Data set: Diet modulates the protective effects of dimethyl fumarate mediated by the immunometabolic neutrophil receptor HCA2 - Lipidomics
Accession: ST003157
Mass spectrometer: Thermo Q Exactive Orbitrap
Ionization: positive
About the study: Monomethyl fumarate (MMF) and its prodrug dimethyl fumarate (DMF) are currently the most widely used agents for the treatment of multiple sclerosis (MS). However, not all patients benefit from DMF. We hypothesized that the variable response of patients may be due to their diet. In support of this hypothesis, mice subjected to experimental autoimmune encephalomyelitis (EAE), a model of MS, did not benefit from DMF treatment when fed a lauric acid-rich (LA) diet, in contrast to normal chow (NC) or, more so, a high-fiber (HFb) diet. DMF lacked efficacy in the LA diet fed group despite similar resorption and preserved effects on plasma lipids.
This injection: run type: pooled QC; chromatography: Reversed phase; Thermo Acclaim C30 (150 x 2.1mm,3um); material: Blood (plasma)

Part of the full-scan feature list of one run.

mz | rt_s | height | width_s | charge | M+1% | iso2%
852.5894 | 796 | 5.1e5 | 12 | 1 | 53 | -
921.5913 | 796 | 4.7e5 | 22 | 1 | 51 | -
800.5580 | 796 | 4.5e5 | 12 | 1 | 37 | -
968.7126 | 796 | 3.9e5 | 28 | 1 | 74 | -
576.5712 | 796 | 3.4e5 | 12 | 1 | 41 | -
760.6212 | 796 | 2.9e5 | 23 | 1 | 39 | -
772.5868 | 796 | 2.5e5 | 15 | 1 | 61 | -
1449.1699 | 796 | 2.2e5 | 10 | - | - | -
858.6001 | 796 | 2.1e5 | 27 | - | - | -
637.5565 | 796 | 1.9e5 | 13 | - | - | -
759.6101 | 796 | 1.6e5 | 17 | - | - | -
605.5852 | 799 | 6.9e6 | 13 | 1 | 40 | 7
1197.0863 | 799 | 1.9e6 | 13 | - | - | -
626.5141 | 799 | 1.8e6 | 13 | 1 | 38 | 12
738.6247 | 799 | 1.0e6 | 12 | 1 | 55 | -
346.3331 | 799 | 9.3e5 | 13 | - | - | -
678.5277 | 799 | 7.6e5 | 13 | 1 | 33 | -
299.2578 | 799 | 7.4e5 | 13 | - | - | -
569.5413 | 799 | 7.1e5 | 13 | - | - | -
780.5537 | 799 | 3.9e5 | 52 | - | - | -
943.6109 | 799 | 3.4e5 | 15 | 1 | 49 | -
1397.1374 | 799 | 2.1e5 | 10 | - | - | -
642.5154 | 799 | 2.1e5 | 21 | - | - | -
1109.5702 | 799 | 1.8e5 | 38 | - | - | -
756.5558 | 799 | 1.6e5 | 21 | - | - | -
609.5342 | 802 | 3.9e6 | 13 | - | - | -
798.6379 | 802 | 2.8e6 | 21 | 1 | 47 | 10
746.5710 | 802 | 2.7e6 | 13 | 1 | 42 | 10
605.5518 | 802 | 1.3e6 | 13 | 1 | 41 | 10
768.5537 | 802 | 6.7e5 | 13 | 1 | 47 | -
604.5784 | 802 | 4.3e5 | 13 | - | - | -
837.6844 | 802 | 3.8e5 | 17 | - | - | -
755.5793 | 802 | 2.5e5 | 11 | - | - | -
807.5741 | 802 | 2.4e5 | 34 | - | - | -
900.6849 | 802 | 2.1e5 | 17 | 1 | 52 | -
608.5280 | 802 | 1.9e5 | 11 | - | - | -
780.6283 | 804 | 8.2e5 | 24 | - | - | -
667.5284 | 804 | 7.8e5 | 23 | - | - | -
890.6653 | 804 | 5.6e5 | 17 | 1 | 61 | 26
790.5338 | 804 | 3.8e5 | 13 | - | - | -
662.5739 | 804 | 2.2e5 | 22 | - | - | -
858.5221 | 804 | 1.9e5 | 13 | - | - | -
942.6966 | 807 | 9.8e5 | 13 | 1 | 57 | 21
641.5882 | 807 | 5.9e5 | 13 | 1 | 48 | -
1470.9086 | 807 | 5.5e5 | 13 | 1 | 72 | 33
1492.8899 | 807 | 3.1e5 | 11 | 1 | 90 | 48
1487.9341 | 807 | 2.7e5 | 11 | 1 | 64 | 29
1458.9080 | 807 | 2.0e5 | 12 | 1 | 79 | -
857.6399 | 807 | 1.9e5 | 11 | 1 | 38 | -
1359.8534 | 807 | 1.7e5 | 12 | 1 | 81 | -
964.6791 | 807 | 1.7e5 | 9 | 1 | 64 | -
792.5919 | 807 | 1.6e5 | 9 | 1 | 62 | -
830.6492 | 809 | 3.4e6 | 12 | 1 | 50 | 15
824.6524 | 809 | 3.0e6 | 23 | 1 | 50 | 11
790.6568 | 809 | 7.3e5 | 9 | 1 | 54 | -
628.6043 | 809 | 4.8e5 | 12 | 1 | 58 | -
1496.9239 | 809 | 2.4e5 | 14 | 1 | 80 | -
1337.8720 | 809 | 2.0e5 | 12 | 1 | 83 | 51
1480.8902 | 809 | 1.7e5 | 11 | 1 | 74 | -
808.6698 | 811 | 6.2e5 | 9 | 1 | 56 | 18
553.4607 | 813 | 4.9e5 | 13 | 1 | 36 | -
629.5136 | 813 | 1.9e5 | 18 | 1 | 42 | -
872.6544 | 815 | 8.9e5 | 19 | 1 | 51 | -
850.6697 | 815 | 8.9e5 | 26 | - | - | -
548.5054 | 815 | 4.1e5 | 13 | 1 | 44 | -
569.4348 | 815 | 3.0e5 | 10 | 1 | 40 | -
668.5319 | 815 | 2.6e5 | 25 | 1 | 27 | -
788.6785 | 815 | 2.1e5 | 9 | - | - | -
765.5625 | 816 | 4.4e5 | 13 | 1 | 75 | 24
619.4923 | 816 | 1.7e5 | 15 | 1 | 34 | -
814.7140 | 818 | 2.9e5 | 26 | 1 | 44 | -
1012.7292 | 818 | 1.5e5 | 11 | 1 | 64 | -
565.5681 | 820 | 2.3e6 | 13 | 1 | 42 | 8
587.5499 | 820 | 1.6e6 | 13 | 1 | 37 | -
1040.5803 | 820 | 4.0e5 | 19 | 1 | 55 | -
852.6457 | 820 | 3.7e5 | 19 | 1 | 48 | -
886.5948 | 820 | 3.3e5 | 15 | 1 | 55 | -
881.6406 | 820 | 3.1e5 | 17 | 1 | 52 | -
761.6552 | 820 | 2.4e5 | 18 | 1 | 60 | -
908.5774 | 820 | 2.4e5 | 15 | 1 | 52 | -
310.3108 | 820 | 1.9e5 | 11 | - | - | -
990.7480 | 820 | 1.7e5 | 13 | 1 | 52 | -
962.5630 | 820 | 1.5e5 | 17 | - | - | -
665.5885 | 821 | 7.6e5 | 15 | 1 | 51 | 13
864.6126 | 821 | 2.7e5 | 13 | 1 | 51 | -
1108.5668 | 821 | 2.6e5 | 38 | - | - | -
810.6384 | 824 | 3.8e5 | 19 | - | - | -
831.6959 | 826 | 1.6e6 | 14 | 1 | 50 | 14
826.6319 | 826 | 1.2e6 | 18 | 1 | 56 | -
639.5726 | 826 | 4.7e5 | 14 | 1 | 47 | -
848.6133 | 826 | 1.6e5 | 16 | - | - | -
846.6384 | 828 | 3.4e6 | 19 | 1 | 56 | -
868.6210 | 828 | 7.1e5 | 15 | 1 | 51 | -
855.6239 | 828 | 4.4e5 | 13 | 1 | 51 | -
805.6389 | 828 | 4.4e5 | 13 | - | - | -
860.5790 | 828 | 4.3e5 | 15 | 1 | 69 | -
853.6829 | 828 | 4.2e5 | 13 | 1 | 52 | -
882.5612 | 828 | 3.4e5 | 15 | 1 | 56 | -
764.6419 | 828 | 3.0e5 | 10 | 1 | 40 | -
782.6551 | 828 | 1.6e5 | 10 | - | - | -
821.6520 | 830 | 4.6e6 | 14 | 1 | 54 | 13
1487.9354 | 830 | 3.7e6 | 12 | 1 | 84 | 38
889.6408 | 830 | 7.5e5 | 18 | 1 | 54 | 14
1452.8969 | 830 | 3.1e5 | 12 | 1 | 70 | 50
957.6285 | 830 | 2.9e5 | 18 | 1 | 62 | 24
756.5923 | 830 | 2.5e5 | 12 | 1 | 56 | -
1599.8500 | 830 | 1.8e5 | 13 | 1 | 68 | 46
1503.8796 | 830 | 1.7e5 | 8 | 2 | 146 | -
1168.2642 | 830 | 1.6e5 | 10 | 2 | 92 | -
1470.9090 | 832 | 8.3e6 | 13 | 1 | 82 | 40
1492.8899 | 832 | 5.2e6 | 13 | 1 | 78 | 36
1514.8712 | 832 | 1.2e6 | 13 | 1 | 89 | 38
768.9311 | 832 | 8.6e5 | 13 | 2 | 82 | -
867.6719 | 832 | 8.2e5 | 15 | - | - | -
844.6890 | 832 | 7.0e5 | 11 | 1 | 45 | 11
682.6363 | 832 | 6.8e5 | 11 | 1 | 56 | 11
1582.8608 | 832 | 5.2e5 | 13 | 1 | 90 | 40
1515.3744 | 832 | 3.2e5 | 8 | 1 | 44 | -
1572.8313 | 832 | 2.4e5 | 12 | 1 | 61 | 66
964.7319 | 832 | 2.4e5 | 13 | 1 | 63 | -
986.7167 | 832 | 2.1e5 | 13 | 1 | 56 | -
1025.6171 | 832 | 2.0e5 | 18 | 1 | 56 | -
634.5761 | 832 | 1.6e5 | 11 | 1 | 45 | -
835.6675 | 834 | 3.7e5 | 26 | - | - | -
1010.7249 | 839 | 4.7e5 | 10 | 1 | 71 | 31
627.5365 | 839 | 1.7e5 | 12 | 1 | 39 | -
667.5294 | 841 | 2.2e6 | 10 | 1 | 46 | 12
776.6194 | 841 | 1.3e6 | 22 | 1 | 49 | 13
780.5935 | 841 | 1.2e6 | 12 | 1 | 50 | 11
693.5450 | 841 | 6.7e5 | 10 | 1 | 48 | 12
805.6819 | 841 | 6.6e5 | 16 | 1 | 48 | 14
662.5742 | 841 | 5.0e5 | 12 | 1 | 46 | -
829.6820 | 841 | 5.0e5 | 14 | 1 | 50 | -
830.6082 | 841 | 3.9e5 | 12 | 1 | 52 | -
591.5728 | 841 | 3.5e5 | 14 | 1 | 36 | -
802.5781 | 841 | 3.3e5 | 12 | 1 | 44 | -
533.4578 | 841 | 2.5e5 | 12 | 1 | 35 | -
824.5585 | 841 | 2.4e5 | 12 | 1 | 48 | -
798.6015 | 841 | 1.9e5 | 24 | 1 | 49 | -
688.5900 | 841 | 1.8e5 | 10 | 1 | 53 | -
683.5030 | 841 | 1.8e5 | 12 | 1 | 41 | -
896.6532 | 841 | 1.7e5 | 18 | 1 | 44 | -
825.6576 | 843 | 1.6e6 | 22 | - | - | -
874.6704 | 843 | 8.6e5 | 20 | 1 | 55 | -
827.6672 | 843 | 2.4e5 | 14 | - | - | -
768.5924 | 845 | 2.3e5 | 19 | 1 | 54 | -
656.6210 | 846 | 4.0e5 | 12 | 1 | 42 | 11
818.6747 | 846 | 2.6e5 | 9 | 1 | 56 | -
754.5776 | 846 | 2.4e5 | 13 | 1 | 50 | -
773.6557 | 850 | 3.9e6 | 22 | 1 | 48 | 13
795.6379 | 850 | 9.3e5 | 20 | 1 | 47 | 10
506.5306 | 850 | 3.8e5 | 12 | 1 | 41 | -
809.6787 | 850 | 2.5e5 | 17 | 1 | 44 | -
840.6485 | 852 | 5.7e6 | 22 | 1 | 53 | 15
804.5910 | 852 | 2.4e6 | 17 | 1 | 55 | -
824.6157 | 852 | 1.8e6 | 16 | 1 | 48 | -
864.6496 | 852 | 1.1e6 | 16 | 1 | 64 | -
1296.3649 | 852 | 1.9e5 | 10 | 1 | 58 | 40
984.5322 | 852 | 1.9e5 | 12 | 1 | 52 | -
862.6310 | 854 | 7.5e5 | 15 | 1 | 61 | -
892.6024 | 854 | 6.9e5 | 20 | 1 | 50 | -
870.6350 | 854 | 6.8e5 | 19 | 1 | 63 | -
848.5569 | 854 | 5.0e5 | 12 | 1 | 52 | 24
799.6407 | 854 | 3.1e5 | 11 | - | - | -
826.6911 | 854 | 2.8e5 | 19 | - | - | -
916.5429 | 854 | 2.4e5 | 12 | 1 | 51 | 21
930.6183 | 854 | 2.4e5 | 22 | 1 | 78 | 29
960.5901 | 854 | 2.0e5 | 18 | 1 | 59 | -
886.6311 | 854 | 1.9e5 | 15 | 1 | 37 | -
840.6117 | 856 | 5.5e5 | 14 | 1 | 48 | 15
857.6378 | 856 | 4.5e5 | 16 | 1 | 56 | -
888.6457 | 856 | 4.2e5 | 15 | - | - | -
705.5640 | 856 | 2.4e5 | 12 | 1 | 41 | -
815.2148 | 856 | 2.1e5 | 11 | 1 | 68 | 91
952.5632 | 856 | 2.1e5 | 15 | 1 | 48 | -
1020.5499 | 856 | 1.8e5 | 13 | 1 | 49 | -
938.6218 | 856 | 1.7e5 | 21 | - | - | -
878.6607 | 856 | 1.6e5 | 21 | - | - | -
848.6524 | 858 | 4.8e6 | 21 | 1 | 55 | -
866.6632 | 858 | 3.2e6 | 19 | 1 | 51 | 16
818.6458 | 858 | 1.2e6 | 16 | 1 | 50 | 13
884.5753 | 858 | 5.3e5 | 15 | 1 | 47 | -
862.5928 | 858 | 4.9e5 | 15 | 1 | 47 | -
778.6558 | 858 | 2.6e5 | 12 | 1 | 50 | -
832.3241 | 858 | 1.6e5 | 9 | - | - | -
799.1837 | 858 | 1.6e5 | 9 | 1 | 67 | 52
874.2651 | 859 | 2.4e5 | 11 | - | - | -
1203.8075 | 859 | 2.2e5 | 10 | 1 | 55 | -
796.6690 | 859 | 1.9e5 | 10 | - | - | -
828.6920 | 861 | 1.0e6 | 12 | 1 | 45 | -
666.6390 | 861 | 7.7e5 | 12 | 1 | 50 | -
825.6872 | 861 | 4.0e5 | 19 | - | - | -
875.2645 | 861 | 2.3e5 | 11 | 1 | 65 | -
968.7100 | 861 | 2.0e5 | 14 | 1 | 58 | -
832.6980 | 861 | 1.8e5 | 21 | - | - | -
641.5864 | 863 | 1.9e6 | 19 | 1 | 48 | 12
936.7038 | 863 | 3.5e5 | 15 | 1 | 81 | -
900.6828 | 863 | 3.1e5 | 17 | 1 | 55 | -
1181.8250 | 863 | 2.7e5 | 10 | 1 | 84 | -
912.6056 | 863 | 1.6e5 | 23 | - | - | -
